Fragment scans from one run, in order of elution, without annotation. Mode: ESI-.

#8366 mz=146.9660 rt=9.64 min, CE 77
61.9885 | 100.0 / 45.9935 | 3.3

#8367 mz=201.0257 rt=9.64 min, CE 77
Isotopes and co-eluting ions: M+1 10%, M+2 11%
59.0139 | 100.0 / 157.0357 | 7.2 / 201.0254 | 5.8 / 101.9837 | 2.3 /
140.0923 | 2.0

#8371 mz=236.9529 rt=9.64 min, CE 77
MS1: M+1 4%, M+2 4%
116.9289 | 100.0 / 99.9261 | 27.8 / 57.3019 | 7.5 / 94.1617 | 7.5 /
55.0659 | 7.0 / 81.4848 | 6.8

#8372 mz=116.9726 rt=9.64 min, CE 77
99.9262 | 100.0 / 73.8148 | 11.4 / 89.3357 | 11.2 / 57.7755 | 11.0 /
42.8050 | 10.6 / 102.1176 | 10.5

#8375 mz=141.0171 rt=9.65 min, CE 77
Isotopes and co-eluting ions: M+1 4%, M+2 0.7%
59.0139 | 100.0

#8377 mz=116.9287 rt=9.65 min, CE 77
116.9288 | 100.0 / 99.9261 | 34.4 / 59.0141 | 4.9 / 115.0142 | 4.6 /
78.0833 | 4.0

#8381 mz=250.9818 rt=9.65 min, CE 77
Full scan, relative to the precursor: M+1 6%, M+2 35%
58.0521 | 100.0 / 235.6767 | 95.0 / 111.6425 | 90.7 / 73.6116 | 87.2 /
151.0827 | 86.1 / 86.3267 | 85.8 / 55.9477 | 83.9

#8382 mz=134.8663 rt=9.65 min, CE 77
134.8655 | 100.0 / 99.9262 | 3.9 / 86.1109 | 3.6

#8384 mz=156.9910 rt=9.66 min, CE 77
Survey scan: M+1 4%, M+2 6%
59.0139 | 100.0 / 97.7977 | 4.2

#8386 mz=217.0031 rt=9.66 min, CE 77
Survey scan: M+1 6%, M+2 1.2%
59.0139 | 100.0 / 174.9928 | 32.0 / 217.0027 | 9.8 / 83.9211 | 3.2

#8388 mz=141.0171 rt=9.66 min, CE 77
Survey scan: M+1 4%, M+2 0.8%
59.0139 | 100.0 / 60.0173 | 86.1 / 96.1408 | 6.6 / 44.1293 | 6.5 /
56.8769 | 6.4 / 67.5332 | 6.1 / 73.8793 | 6.0 / 99.5094 | 6.0 /
63.4222 | 5.7 / 65.7154 | 5.1

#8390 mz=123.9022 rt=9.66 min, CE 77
123.9022 | 100.0 / 74.1289 | 8.0 / 79.2887 | 7.6 / 79.9786 | 6.8 /
55.5691 | 6.7

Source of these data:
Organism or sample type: Escherichia coli
MS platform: Thermo Orbitrap Exploris 240
Preparation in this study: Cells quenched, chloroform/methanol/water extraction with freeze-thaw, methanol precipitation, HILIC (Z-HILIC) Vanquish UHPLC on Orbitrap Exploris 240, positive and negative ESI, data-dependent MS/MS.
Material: bacterial cell pellet
Dose: 4x MIC
Time: 2 h
Strain: clinical isolate
This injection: sample source: E coli bacteria medium supernatant
Dataset: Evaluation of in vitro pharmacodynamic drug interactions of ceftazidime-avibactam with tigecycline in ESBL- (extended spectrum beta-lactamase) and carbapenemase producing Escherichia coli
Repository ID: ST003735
